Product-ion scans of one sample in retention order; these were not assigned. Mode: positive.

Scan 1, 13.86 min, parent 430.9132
strong (>30%): 226.952
medium (5-30%): 90.977 141.066 158.966 182.900 184.888 191.920 259.137 294.934 320.863 371.124 429.027 429.330
weak (<5%): 118.973 175.955 205.126 207.072 216.892 220.843 244.842 306.895 362.922 367.134 382.873 404.809 415.266 424.230 428.229

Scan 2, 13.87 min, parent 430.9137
strong (>30%): 90.977 226.950
medium (5-30%): 150.929 158.935 158.962 160.034 184.883 190.896 203.077 228.875 228.957 258.883 276.093 292.977 294.939 306.008 320.866 354.950 374.173 413.029 428.304 429.287
weak (<5%): 200.954 275.996 362.928 411.961 428.231 428.963

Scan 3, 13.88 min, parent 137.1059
strong (>30%): 137.106
medium (5-30%): 95.059 118.966

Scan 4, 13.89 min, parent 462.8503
strong (>30%): 90.975 226.950
medium (5-30%): 81.034 140.959 158.964 172.981 175.141 184.889 184.983 190.903 191.014 226.881 226.909 294.933 298.986 323.149 326.954 349.008 392.844 392.931 394.735 416.945 419.129 460.991 461.322
weak (<5%): 160.035 241.030 396.108

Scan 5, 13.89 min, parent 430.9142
strong (>30%): 226.951
medium (5-30%): 90.959 90.975 158.963 160.041 176.028 177.113 184.890 191.880 206.890 216.918 226.885 228.954 249.045 250.002 252.879 293.053 294.938 299.885 316.987 317.078 361.241 362.903 402.141 428.227 428.342 428.726 429.285

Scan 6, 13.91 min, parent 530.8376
strong (>30%): 90.977 158.965 226.952
medium (5-30%): 140.066 159.965 187.893 190.877 220.030 228.951 262.881 272.899 284.808 288.155 294.941 306.784 327.766 346.876 358.834 359.016 362.929 364.848 366.906 409.096 424.767 446.958 482.875 505.159 528.608

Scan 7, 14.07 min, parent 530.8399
strong (>30%): 226.953
medium (5-30%): 80.951 82.948 90.976 107.965 138.979 158.964 190.898 191.904 196.091 219.094 228.956 252.860 262.868 284.826 294.932 325.887 365.197 366.823 389.195 391.224 394.152 394.937 415.840 527.995 528.425 528.962 530.839

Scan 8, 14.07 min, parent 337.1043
strong (>30%): 337.106
medium (5-30%): 82.944 90.978 135.002 142.936 158.960 172.984 184.890 201.017 203.060 222.905 223.095 226.954 251.902 256.970 268.106 268.847 296.073 296.331 318.141 320.268 335.213

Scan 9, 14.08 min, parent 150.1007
strong (>30%): 80.946 150.103
medium (5-30%): 82.945 124.969 133.044 133.969
weak (<5%): 90.972

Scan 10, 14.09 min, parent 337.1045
strong (>30%): 337.104
medium (5-30%): 97.098 179.882 190.902 200.946 224.978 251.118 268.105 268.837 268.999 270.000 277.134 294.921 335.036 335.058 335.086 335.251
weak (<5%): 192.938 270.962

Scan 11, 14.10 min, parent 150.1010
strong (>30%): 150.103
medium (5-30%): 80.948 82.056 82.943 107.969 108.080 121.072 123.089 124.082 132.077 133.063 134.072

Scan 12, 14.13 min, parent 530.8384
strong (>30%): 226.949
medium (5-30%): 90.976 133.984 158.962 190.904 192.957 200.951 227.953 262.910 284.814 305.168 306.810 320.868 324.792 336.958 363.942 367.156 396.991 462.871 492.980 515.211 528.381
weak (<5%): 123.940 261.816 352.896 395.055 477.310 486.709

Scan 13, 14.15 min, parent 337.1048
strong (>30%): 337.103
medium (5-30%): 80.947 83.087 114.094 158.979 185.883 200.934 216.918 218.025 268.841 295.220 334.034 335.116

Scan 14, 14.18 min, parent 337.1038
strong (>30%): 82.947 107.966 148.979 150.102 167.924 184.886 188.909 193.088 201.049 203.062 208.885 212.991 227.956 240.935 271.015 273.098 279.111 297.338

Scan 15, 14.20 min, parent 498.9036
strong (>30%): 90.977 158.964 226.952
medium (5-30%): 80.946 87.045 99.079 132.004 161.000 162.910 177.077 192.947 198.975 216.927 227.956 248.978 252.874 263.016 284.815 292.981 294.941 320.854 362.931 387.059 410.757 418.072 454.961 496.326 496.414

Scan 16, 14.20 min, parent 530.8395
strong (>30%): 158.962 226.952
medium (5-30%): 90.977 132.982 158.985 175.908 176.975 190.975 208.920 216.918 222.865 234.012 240.913 242.938 285.821 291.865 293.853 294.941 296.864 300.873 322.973 337.133 344.820 352.814 362.929 398.010 481.909 528.292

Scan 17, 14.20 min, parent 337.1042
strong (>30%): 337.104
medium (5-30%): 82.944 90.973 119.070 124.037 133.981 155.143 156.153 158.965 159.005 172.085 184.978 199.003 200.862 207.088 237.140 252.966 268.851 294.915 295.018 295.280 301.118 303.185 315.666 335.049

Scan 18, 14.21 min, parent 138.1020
strong (>30%): 138.100
medium (5-30%): 96.079 119.059 121.074 126.968

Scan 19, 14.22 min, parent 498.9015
strong (>30%): 90.976 226.952 362.920
medium (5-30%): 158.961 165.025 184.888 204.988 216.919 217.903 219.025 227.956 239.032 240.914 259.893 262.873 275.806 296.021 326.809 328.865 330.118 344.778 361.000 364.922 387.150 388.854 430.790 430.896 475.239

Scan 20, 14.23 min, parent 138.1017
strong (>30%): 138.100
medium (5-30%): 80.950 97.076

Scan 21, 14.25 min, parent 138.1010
strong (>30%): 138.099
medium (5-30%): 95.087 97.066 121.075

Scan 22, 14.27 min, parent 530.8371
strong (>30%): 90.976 158.963 226.951
medium (5-30%): 80.943 91.979 159.003 166.160 184.893 190.903 192.903 216.924 227.114 243.951 244.837 274.801 282.276 290.966 320.832 337.119 362.921 363.002 402.807 420.796 460.937 461.834 462.966 471.313 482.783

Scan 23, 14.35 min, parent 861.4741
strong (>30%): 861.478
medium (5-30%): 226.949 270.985 329.028 583.253 584.257 605.240 606.244
weak (<5%): 133.102 198.086 272.939 287.983 288.990 289.193 301.210 362.863 362.927 384.766 422.893 474.320 585.252 595.475 607.236 610.719 628.111 666.648 692.818 765.725

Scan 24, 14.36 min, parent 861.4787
strong (>30%): 861.478
medium (5-30%): 270.987 329.027 583.251 605.239 606.243
weak (<5%): 124.938 125.934 196.117 198.957 218.914 226.949 228.976 230.990 286.976 301.205 323.190 330.033 340.971 402.812 450.321 481.309 584.254 607.228 620.860 713.172 722.979 857.458

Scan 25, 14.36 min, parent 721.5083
strong (>30%): 148.999 685.441 721.505
medium (5-30%): 109.100 130.043 158.964 184.914 216.926 226.947 243.944 244.165 327.086 483.014 551.145 556.866 559.534 575.315 575.494 577.518 587.519 597.482 616.508 663.468 664.457 685.386 686.450 687.477 719.475

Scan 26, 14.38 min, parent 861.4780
strong (>30%): 861.480
medium (5-30%): 583.258 605.239
weak (<5%): 198.964 226.924 226.955 228.980 237.149 270.984 288.995 294.986 301.207 323.198 326.283 329.028 330.037 345.027 420.889 454.954 584.264 585.252 606.243 636.714 680.611 690.057 766.649 796.793 830.211

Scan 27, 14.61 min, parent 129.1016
strong (>30%): 129.100
medium (5-30%): 84.079 87.089 88.074 99.946 117.977 118.959 119.959

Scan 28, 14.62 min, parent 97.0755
strong (>30%): 97.076
medium (5-30%): 81.058

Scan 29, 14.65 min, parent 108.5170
strong (>30%): 98.013
medium (5-30%): 84.002 87.005 89.014 94.011 96.014 100.012 106.001
weak (<5%): 106.988

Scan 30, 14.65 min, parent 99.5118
strong (>30%): 97.009
medium (5-30%): 78.997 88.004 89.002 98.008
weak (<5%): 74.939 93.000 96.009

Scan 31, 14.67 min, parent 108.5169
strong (>30%): 87.003 96.009 97.010 98.014
medium (5-30%): 88.005 95.012 105.013 106.013
weak (<5%): 78.000 89.007 100.010 100.020 101.939 104.036

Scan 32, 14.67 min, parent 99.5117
strong (>30%): 88.004 97.009
medium (5-30%): 87.003 89.001 98.007
weak (<5%): 78.998 92.947

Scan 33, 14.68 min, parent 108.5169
strong (>30%): 87.003 96.009
medium (5-30%): 77.999 86.005 88.996 97.008 98.012 99.013 105.010 106.014
weak (<5%): 89.949 90.947 94.985 95.011 95.028 96.085 100.025 100.128

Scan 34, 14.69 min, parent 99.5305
strong (>30%): 88.002 97.008
medium (5-30%): 87.005 96.009 98.007
weak (<5%): 79.000 87.882 92.949

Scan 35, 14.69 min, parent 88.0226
strong (>30%): 77.998 83.876 86.006

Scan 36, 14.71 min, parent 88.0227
strong (>30%): 77.993 85.008 86.005

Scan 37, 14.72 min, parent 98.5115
strong (>30%): 87.003 96.009
medium (5-30%): 88.018 95.010 97.009
weak (<5%): 89.950 90.952 92.946 95.983

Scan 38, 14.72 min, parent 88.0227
strong (>30%): 78.000 86.001

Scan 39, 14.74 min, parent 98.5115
strong (>30%): 87.003 96.009
medium (5-30%): 78.000 90.946 97.011
weak (<5%): 86.008 86.976 88.004 88.021 95.012

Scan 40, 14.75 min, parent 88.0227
strong (>30%): 77.999 86.005
medium (5-30%): 76.997

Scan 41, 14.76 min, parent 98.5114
strong (>30%): 87.004 96.009
medium (5-30%): 78.000
weak (<5%): 88.022 90.946 95.987 97.011

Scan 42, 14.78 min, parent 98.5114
strong (>30%): 87.003 96.009
medium (5-30%): 90.947 95.011
weak (<5%): 77.998 90.006

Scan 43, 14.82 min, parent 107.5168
strong (>30%): 86.006 95.011 95.031
medium (5-30%): 77.002 87.000 89.941 92.989 93.024 96.005 97.010 97.101 97.950 104.017 106.011
weak (<5%): 98.086

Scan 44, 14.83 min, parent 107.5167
strong (>30%): 77.001 78.997 86.009 86.029 87.002 95.009 95.029 96.009 97.011 98.014 104.036

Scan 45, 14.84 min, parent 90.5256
strong (>30%): 87.004
medium (5-30%): 77.998 79.019 88.022

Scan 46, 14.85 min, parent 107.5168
strong (>30%): 76.997 86.006 87.005 94.988 95.011 96.010
medium (5-30%): 77.999 79.018 81.994 90.894 104.017

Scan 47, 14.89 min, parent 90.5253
strong (>30%): 87.004
medium (5-30%): 88.022
weak (<5%): 77.997 79.017 82.009 88.004

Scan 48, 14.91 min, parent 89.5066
strong (>30%): 87.004
weak (<5%): 77.998 79.018 86.008

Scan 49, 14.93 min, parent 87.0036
strong (>30%): 87.003
medium (5-30%): 76.996 77.997

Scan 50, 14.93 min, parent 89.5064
strong (>30%): 87.004
weak (<5%): 77.998 86.006

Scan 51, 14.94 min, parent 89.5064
strong (>30%): 87.004
medium (5-30%): 86.005
weak (<5%): 77.997

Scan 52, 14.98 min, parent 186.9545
strong (>30%): 90.948 117.981 118.943 128.950 135.946 163.939 181.950
medium (5-30%): 84.958 89.938 105.933 108.958 113.961 114.970 116.942 117.936 119.951 119.975 121.965 123.944 136.953 145.930 146.964 153.960 154.960 159.967 161.955 161.971 175.023

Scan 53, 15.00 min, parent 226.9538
strong (>30%): 163.939 175.039 181.949 184.969 186.955 204.966
medium (5-30%): 91.056 100.943 113.964 115.055 117.980 118.944 118.966 124.957 128.060 131.047 136.952 146.963 156.973 157.986 159.042 159.944 159.972 173.065 173.209 174.982 175.914 201.046

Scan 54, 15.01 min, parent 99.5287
strong (>30%): 87.004 96.009
medium (5-30%): 86.008 90.947 97.009
weak (<5%): 77.999 79.020 88.023 98.008

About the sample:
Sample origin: Citrus sinensis
MS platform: maXis 4G
Preparation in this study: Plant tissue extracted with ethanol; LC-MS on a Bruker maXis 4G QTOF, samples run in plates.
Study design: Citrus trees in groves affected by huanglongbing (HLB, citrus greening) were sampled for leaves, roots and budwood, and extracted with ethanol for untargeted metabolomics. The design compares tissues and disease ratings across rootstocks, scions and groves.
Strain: Valencia
Genotype: rootstock: Swingle
Health: Sick
Hlb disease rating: 4
Material: Leaf
Data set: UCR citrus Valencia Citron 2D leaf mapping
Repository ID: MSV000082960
